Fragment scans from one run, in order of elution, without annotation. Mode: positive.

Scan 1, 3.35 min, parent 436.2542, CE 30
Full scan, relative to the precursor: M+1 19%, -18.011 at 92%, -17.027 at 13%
strong (>30%): 357.062 247.182 137.931 99.044

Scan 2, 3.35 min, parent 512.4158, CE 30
strong (>30%): 186.078 184.074 133.086 97.065 89.060 88.112 72.876

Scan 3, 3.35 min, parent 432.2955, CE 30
strong (>30%): 135.080 119.086 88.112
medium (5-30%): 294.931 129.980

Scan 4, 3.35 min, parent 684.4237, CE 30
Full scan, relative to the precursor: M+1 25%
strong (>30%): 184.073
weak (<5%): 597.388 592.213 353.887 125.049 114.015 86.096

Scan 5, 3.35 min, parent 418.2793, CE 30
strong (>30%): 268.137 207.961 138.106 97.065 88.112 76.950 74.097 57.951 57.070

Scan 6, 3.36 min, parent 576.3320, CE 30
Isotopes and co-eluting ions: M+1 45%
strong (>30%): 119.085
medium (5-30%): 263.128 133.065 111.043

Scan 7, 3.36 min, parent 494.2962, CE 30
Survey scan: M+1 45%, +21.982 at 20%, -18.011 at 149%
strong (>30%): 455.181 434.010 342.979 99.044 88.112 68.916

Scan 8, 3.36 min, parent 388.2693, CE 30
strong (>30%): 88.112
medium (5-30%): 296.826 289.351 56.034

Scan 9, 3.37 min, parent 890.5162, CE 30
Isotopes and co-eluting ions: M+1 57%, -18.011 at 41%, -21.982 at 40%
strong (>30%): 184.073

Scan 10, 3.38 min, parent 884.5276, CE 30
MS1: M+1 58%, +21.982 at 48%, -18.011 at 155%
strong (>30%): 184.073
weak (<5%): 884.525 185.076

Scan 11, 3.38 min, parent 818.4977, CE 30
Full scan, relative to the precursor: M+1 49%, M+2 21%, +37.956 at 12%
strong (>30%): 184.073
medium (5-30%): 86.097
weak (<5%): 185.077

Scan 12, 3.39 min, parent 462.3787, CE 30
strong (>30%): 184.073 181.186 156.885 123.116 123.081 113.060 102.127 101.060 99.044 88.112

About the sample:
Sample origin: Caenorhabditis elegans
Instrument: Thermo Orbitrap ID-X Tribrid
Material: whole worms (day 1 adults)
Time: day 1 adult
Medium: NGM plates with OP50, 51 mM NaCl
Genotype: wild type
Method: positive mode lipidomics, C18
This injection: sample source: C.Elegans tissue
Title: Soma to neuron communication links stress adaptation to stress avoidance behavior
